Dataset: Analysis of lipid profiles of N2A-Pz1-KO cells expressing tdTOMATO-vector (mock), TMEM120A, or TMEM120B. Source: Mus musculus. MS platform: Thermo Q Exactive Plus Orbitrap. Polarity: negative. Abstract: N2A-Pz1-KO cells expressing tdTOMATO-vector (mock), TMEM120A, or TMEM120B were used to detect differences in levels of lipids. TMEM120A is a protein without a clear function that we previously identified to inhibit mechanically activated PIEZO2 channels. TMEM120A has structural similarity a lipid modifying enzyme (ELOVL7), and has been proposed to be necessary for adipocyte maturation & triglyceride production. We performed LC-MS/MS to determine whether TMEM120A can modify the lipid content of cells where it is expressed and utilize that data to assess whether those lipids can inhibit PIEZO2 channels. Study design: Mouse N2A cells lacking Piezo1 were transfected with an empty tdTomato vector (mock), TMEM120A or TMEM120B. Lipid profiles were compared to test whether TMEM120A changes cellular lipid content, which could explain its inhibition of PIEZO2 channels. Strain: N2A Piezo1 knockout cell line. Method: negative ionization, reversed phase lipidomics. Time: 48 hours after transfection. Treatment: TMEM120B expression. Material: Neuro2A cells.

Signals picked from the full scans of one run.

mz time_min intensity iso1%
368.2193 8.55 5.8e4 -
407.1871 8.55 3.4e5 26
690.3223 8.55 1.3e5 38
295.1748 8.55 1.3e5 29
512.2990 8.55 1.3e5 32
232.9753 8.55 9.5e4 -
507.2724 8.55 7.9e4 -
772.3263 8.55 7.6e4 -
508.2676 8.55 6.2e4 31
571.1933 8.55 4.8e4 -
608.3176 8.56 3.5e5 34
229.1808 8.56 2.5e5 -
455.2682 8.56 1.0e5 24
600.3301 8.57 1.6e5 -
217.0347 8.58 1.7e5 -
452.2780 8.58 9.1e4 -
410.1617 8.58 6.5e4 -
592.2652 8.58 5.0e4 -
462.2048 8.58 4.9e4 -
531.2722 8.58 4.6e4 -
219.0285 8.59 2.7e5 -
411.2420 8.59 1.9e5 -
555.2727 8.59 1.2e5 34
206.0070 8.59 1.0e5 -
339.1393 8.59 4.9e4 -
241.1809 8.61 1.4e5 -
346.2596 8.61 9.4e4 29
321.2103 8.61 4.6e4 -
267.1964 8.62 6.3e4 -
431.2087 8.62 6.3e4 -
219.0285 8.64 3.3e5 -
307.1947 8.64 1.6e5 -
343.1701 8.64 5.6e4 -
645.3042 8.65 1.8e5 43
548.2625 8.65 7.0e4 36
377.2306 8.66 9.5e4 -
227.0543 8.67 1.9e5 -
601.3335 8.68 5.1e4 -
395.2202 8.68 4.9e4 -
239.1288 8.68 5.3e4 -
426.1895 8.69 5.4e4 -
339.2344 8.70 1.0e5 -
576.3303 8.70 9.4e4 44
352.1164 8.70 5.1e4 -
703.3085 8.71 8.2e4 -
500.3586 8.71 6.6e4 -
527.2816 8.72 1.1e5 -
294.2153 8.73 8.4e4 -
458.2390 8.73 6.9e4 -
270.2154 8.74 1.4e5 -
483.2626 8.74 6.0e4 -
620.3182 8.74 5.5e4 -
497.2711 8.75 1.2e5 -
457.2356 8.75 2.1e5 -
628.3466 8.75 9.5e4 -
482.2539 8.75 7.2e4 -
662.2681 8.75 6.8e4 -
944.5869 8.75 5.2e4 -
285.2069 8.77 2.5e5 -
798.3415 8.77 8.6e4 36
614.3463 8.77 8.1e4 -
520.3850 8.77 6.5e4 -
717.3409 8.77 6.2e4 -
362.2367 8.77 5.1e4 -
339.1392 8.77 4.8e4 -
311.2590 8.77 4.7e4 -
744.2721 8.77 4.6e4 -
538.3144 8.78 2.2e5 26
555.3048 8.78 5.1e4 -
253.2171 8.78 5.1e4 -
580.2653 8.79 2.2e5 33
547.2863 8.79 1.1e5 -
437.2940 8.79 6.3e4 -
470.2540 8.79 5.7e4 85
227.0539 8.80 2.6e5 -
368.1477 8.80 2.2e5 -
716.3375 8.80 1.8e5 -
708.2724 8.80 6.3e4 -
526.2782 8.81 3.2e5 -
384.1426 8.81 1.8e5 -
433.2357 8.81 1.3e5 -
481.2357 8.81 6.8e4 -
490.3746 8.81 5.5e4 -
286.2103 8.81 5.3e4 -
500.2685 8.81 1.6e5 -
517.3352 8.81 5.7e4 -
301.2382 8.81 5.1e4 -
646.3075 8.81 4.5e4 -
478.2936 8.83 1.2e5 -
609.3045 8.83 1.1e5 -
528.2853 8.83 8.3e4 -
556.2655 8.83 8.0e4 54
207.9944 8.83 5.2e4 -
761.3130 8.84 1.2e5 -
309.1454 8.84 1.2e5 -
555.3391 8.84 6.8e4 -
296.0082 8.84 5.5e4 -
462.2622 8.84 5.4e4 -
503.2055 8.84 5.0e4 -
221.1546 8.85 2.3e5 18
306.0449 8.85 9.0e4 -
601.3620 8.85 4.8e4 -
679.3087 8.86 3.8e5 35
293.2121 8.86 2.9e5 -
843.3171 8.86 6.2e4 -
392.2571 8.86 4.9e4 -
762.3162 8.87 4.9e4 -
557.3362 8.87 9.6e4 -
284.2674 8.87 8.6e4 -
383.1688 8.87 6.6e4 -
210.9865 8.87 5.7e4 -
524.2892 8.88 1.7e5 19
943.5833 8.88 1.1e5 -
513.3098 8.88 9.9e4 28
626.2684 8.88 8.6e4 -
208.9908 8.88 7.7e4 -
518.2495 8.88 6.6e4 -
227.0539 8.89 2.6e5 13
221.0231 8.89 1.7e5 -
277.1443 8.90 3.5e5 -
425.2576 8.90 3.1e5 -
614.2687 8.90 2.6e5 30
696.2728 8.90 1.1e5 -
628.3827 8.90 1.1e5 32
901.5346 8.90 9.8e4 -
226.0576 8.91 1.3e5 -
778.2768 8.92 4.6e4 -
309.1905 8.92 4.5e4 -
469.2837 8.93 2.1e5 33
278.1477 8.93 6.6e4 -
594.2810 8.93 6.3e4 -
307.0412 8.93 6.3e4 -
512.3353 8.94 1.7e5 -
421.2028 8.94 1.4e5 23
545.2685 8.94 7.6e4 -
536.2987 8.94 6.8e4 -
426.2609 8.94 6.3e4 -
264.0335 8.94 5.2e4 -
445.2245 8.94 4.9e4 -
608.2511 8.94 4.6e4 -
262.0379 8.94 3.6e5 -
346.1445 8.94 1.2e5 15
285.2433 8.94 7.3e4 -
396.1427 8.94 4.8e4 -
588.3304 8.94 4.7e4 -
261.0415 8.95 2.3e5 -
252.9977 8.95 5.9e4 -
541.3335 8.96 3.1e5 -
243.1964 8.96 1.6e5 13
341.2063 8.96 6.7e4 -
661.3524 8.96 5.9e4 -
388.2524 8.96 5.4e4 -
491.2384 8.96 4.5e4 -
516.3318 8.97 2.3e5 -
557.3093 8.98 1.5e5 32
234.0260 8.98 1.1e5 -
260.0452 8.98 9.0e4 -
622.3338 8.98 7.9e4 -
591.2912 8.99 1.2e5 -
483.2511 8.99 5.2e4 -
458.3485 9.00 1.6e5 33
238.0373 9.00 9.9e4 -
647.3197 9.01 1.6e5 36
586.3723 9.01 8.8e4 -
233.0296 9.01 6.8e4 -
311.2226 9.02 1.8e5 -
404.3379 9.02 7.3e4 -
417.2103 9.03 1.8e5 28
201.0254 9.03 1.7e5 -
216.0383 9.03 9.8e4 -
313.2382 9.04 1.1e5 -
482.2886 9.04 9.1e4 -
279.2328 9.04 5.6e4 -
283.2277 9.05 1.5e5 -
927.5504 9.05 8.0e4 50
542.3359 9.05 6.0e4 -
828.2918 9.05 5.7e4 -
951.5521 9.06 1.0e5 53
993.5977 9.06 6.3e4 45
209.9902 9.06 5.9e4 -
572.2993 9.06 2.7e5 37
585.3042 9.06 8.5e4 -
975.5508 9.06 6.9e4 -
513.3384 9.06 5.5e4 -
770.2896 9.06 5.2e4 -
261.1877 9.06 4.9e4 -
665.2873 9.07 1.3e5 -
329.2695 9.07 7.3e4 -
233.0816 9.07 7.1e4 -
281.1732 9.08 6.6e4 -
304.1983 9.08 5.9e4 -
689.2888 9.08 5.2e4 -
544.2847 9.08 5.0e4 -
200.1736 9.09 1.7e5 -
504.4264 9.09 1.5e5 -
305.1947 9.09 1.1e5 -
303.1790 9.09 6.2e4 -
660.3488 9.10 1.3e5 41
1043.6124 9.10 8.4e4 48
644.2965 9.10 6.8e4 -
482.2541 9.10 6.2e4 -
708.3500 9.10 5.6e4 -
564.3303 9.10 5.6e4 -
223.0065 9.10 4.7e4 -
266.1511 9.11 1.2e5 -
722.2882 9.11 9.9e4 -
684.3504 9.11 9.8e4 -
549.3019 9.11 7.6e4 -
226.0575 9.12 1.5e5 -
460.2546 9.12 4.9e4 -
217.0346 9.13 3.2e5 -
300.2259 9.13 1.3e5 -
232.9753 9.13 1.1e5 -
438.2623 9.13 6.9e4 -
405.2469 9.13 6.3e4 -
742.3528 9.13 5.4e4 -
331.2044 9.13 8.8e4 -
512.2775 9.13 5.5e4 -
363.2208 9.15 5.4e4 -
528.3089 9.15 4.7e4 -
705.3242 9.16 6.9e4 -
583.3247 9.17 3.4e5 -
460.4003 9.18 1.7e5 -
688.2853 9.18 1.2e5 -
300.2623 9.18 1.2e5 -
459.2516 9.18 1.1e5 -
442.2954 9.18 8.6e4 34
517.2545 9.18 6.3e4 -
482.7560 9.18 5.3e4 -
527.2862 9.19 6.2e4 -
641.2875 9.19 7.1e4 45
416.0217 9.19 6.6e4 -
559.2844 9.20 2.7e5 23
239.0595 9.20 1.1e5 -
972.6176 9.20 8.3e4 -
1019.6130 9.21 1.1e5 53
585.2555 9.21 1.0e5 -
584.3281 9.21 9.4e4 -
1077.6175 9.21 6.6e4 -
298.2385 9.21 5.6e4 -
659.4040 9.21 5.3e4 -
544.3038 9.21 5.2e4 -
664.2837 9.22 3.5e5 -
330.2648 9.22 2.6e5 22
548.2987 9.22 2.3e5 -
1025.5667 9.22 2.1e5 53
611.3201 9.22 1.6e5 31
1023.5479 9.22 1.4e5 56
746.2877 9.22 1.4e5 53
281.2484 9.22 1.3e5 -
538.3505 9.22 9.3e4 -
281.2120 9.22 7.9e4 -
615.3783 9.22 7.3e4 -
997.6201 9.22 6.9e4 -
343.2658 9.22 6.7e4 -
500.6348 9.22 6.0e4 -
1081.5526 9.22 5.2e4 97
607.2840 9.23 1.9e5 -
558.2368 9.23 6.6e4 -
561.2556 9.23 6.2e4 -
1105.5518 9.23 5.2e4 -
534.2617 9.23 4.7e4 -
999.5486 9.24 1.4e5 59
353.2155 9.24 8.0e4 -
1047.5473 9.24 6.5e4 -
549.0359 9.24 5.5e4 -
492.8888 9.24 5.0e4 -
650.2681 9.24 4.8e4 -
528.2728 9.24 4.7e4 -
953.5677 9.25 1.2e5 56
233.0452 9.25 8.3e4 -
598.2547 9.25 6.0e4 -
640.2842 9.26 2.5e5 -
270.2154 9.26 1.2e5 -
293.1791 9.26 9.3e4 -
261.0242 9.26 6.8e4 -
483.2994 9.26 3.2e5 21
527.3249 9.26 2.0e5 24
571.3516 9.26 1.2e5 -
319.2276 9.26 5.1e4 -
276.1603 9.27 6.5e4 -
1028.5851 9.27 5.3e4 -
274.1447 9.27 5.0e4 -
465.2815 9.28 2.9e5 -
322.2136 9.28 9.6e4 -
484.3642 9.28 9.3e4 45
622.3724 9.28 8.3e4 -
205.1597 9.29 2.7e5 -
201.0254 9.29 1.7e5 -
713.3529 9.29 1.1e5 -
233.0452 9.29 7.7e4 -
388.3066 9.29 5.6e4 -
461.4037 9.29 5.2e4 -
534.2363 9.29 5.2e4 -
207.0308 9.29 5.0e4 -
440.2768 9.30 1.2e5 -
267.1600 9.30 1.1e5 -
239.0596 9.30 9.9e4 -
367.0385 9.30 5.9e4 -
237.0409 9.30 5.8e4 -
690.3014 9.31 8.4e4 49
772.3052 9.31 5.3e4 -
1027.5812 9.32 1.1e5 -
251.1652 9.32 8.4e4 -
252.0014 9.32 6.5e4 -
1049.5633 9.32 4.6e4 -
609.3006 9.32 1.3e5 -
235.0223 9.32 8.8e4 -
417.2409 9.32 5.4e4 -
411.0844 9.32 5.2e4 -
552.2933 9.32 4.9e4 -
339.2902 9.33 1.0e5 18
315.2538 9.33 7.4e4 -
305.0485 9.33 6.5e4 -
466.2840 9.33 5.2e4 -
535.3037 9.34 8.8e4 -
204.9423 9.35 7.4e4 -
800.3572 9.36 8.6e4 65
514.2935 9.36 6.9e4 -
1004.5841 9.36 4.6e4 -
629.3652 9.37 2.2e5 22
971.6142 9.37 1.7e5 55
996.6172 9.37 1.3e5 -
729.3836 9.37 1.0e5 46
697.3580 9.37 7.8e4 -
395.2565 9.38 2.8e5 -
698.3646 9.38 6.3e4 -
206.1630 9.38 4.7e4 -
265.1637 9.38 2.5e5 -
718.3532 9.38 2.3e5 -
530.3013 9.38 1.4e5 28
465.3247 9.38 5.4e4 -
995.6138 9.39 2.2e5 -
622.3339 9.39 8.8e4 -
480.2897 9.39 7.3e4 -
232.0488 9.39 6.9e4 -
1103.6322 9.39 6.0e4 74
227.0539 9.40 3.8e5 -
223.1703 9.40 1.7e5 -
257.2122 9.40 9.9e4 -
1158.7023 9.40 6.8e4 -
1131.6844 9.40 6.7e4 -
327.1559 9.40 4.7e4 -
311.2226 9.40 4.6e4 -
637.3526 9.41 3.4e5 22
557.3205 9.41 1.3e5 -
412.3430 9.41 1.2e5 39
1094.6559 9.41 1.1e5 58
211.1703 9.41 1.0e5 -
719.3566 9.41 9.3e4 -
553.9316 9.41 4.8e4 -
480.3092 9.42 2.8e5 28
997.6294 9.42 2.3e5 58
201.0254 9.42 1.5e5 -
365.1653 9.42 8.4e4 -
523.3035 9.42 4.6e4 -
273.9764 9.42 4.6e4 -
1049.6803 9.43 2.8e5 55
541.3336 9.43 1.5e5 -
616.3618 9.43 1.4e5 48
1120.6712 9.43 9.7e4 -
1157.6993 9.43 8.5e4 -
1103.7198 9.43 6.5e4 -
481.3004 9.43 6.0e4 -
532.2983 9.43 5.8e4 -
253.2172 9.43 5.2e4 -
681.3245 9.44 2.5e5 -
579.3068 9.44 1.0e5 -
1045.6278 9.44 5.8e4 -
763.3286 9.44 5.2e4 -
293.1756 9.44 5.1e4 -
1021.6287 9.45 2.9e5 52
250.1448 9.45 1.8e5 -
443.2628 9.45 1.2e5 -
1077.7043 9.45 9.4e4 -
558.3143 9.45 6.4e4 -
228.0574 9.45 4.7e4 -
295.1580 9.45 2.2e5 -
403.2678 9.45 1.2e5 -
578.3105 9.45 7.1e4 -
506.3069 9.45 6.0e4 -
396.2599 9.45 5.7e4 -
361.2745 9.45 5.7e4 -
1121.6743 9.45 5.5e4 -
269.2484 9.45 5.0e4 -
567.3496 9.46 1.8e5 -
682.3277 9.46 1.1e5 -
428.3379 9.46 7.8e4 -
367.1624 9.46 7.3e4 -
776.5072 9.46 6.4e4 -
649.3353 9.46 6.2e4 -
419.2413 9.46 5.0e4 -
605.3645 9.47 2.9e5 21
1047.6432 9.47 1.9e5 57
319.2102 9.47 1.1e5 -
262.1911 9.47 9.0e4 -
686.3659 9.47 7.0e4 -
232.0852 9.47 6.1e4 -
284.1477 9.47 6.1e4 -
442.2665 9.47 5.8e4 -
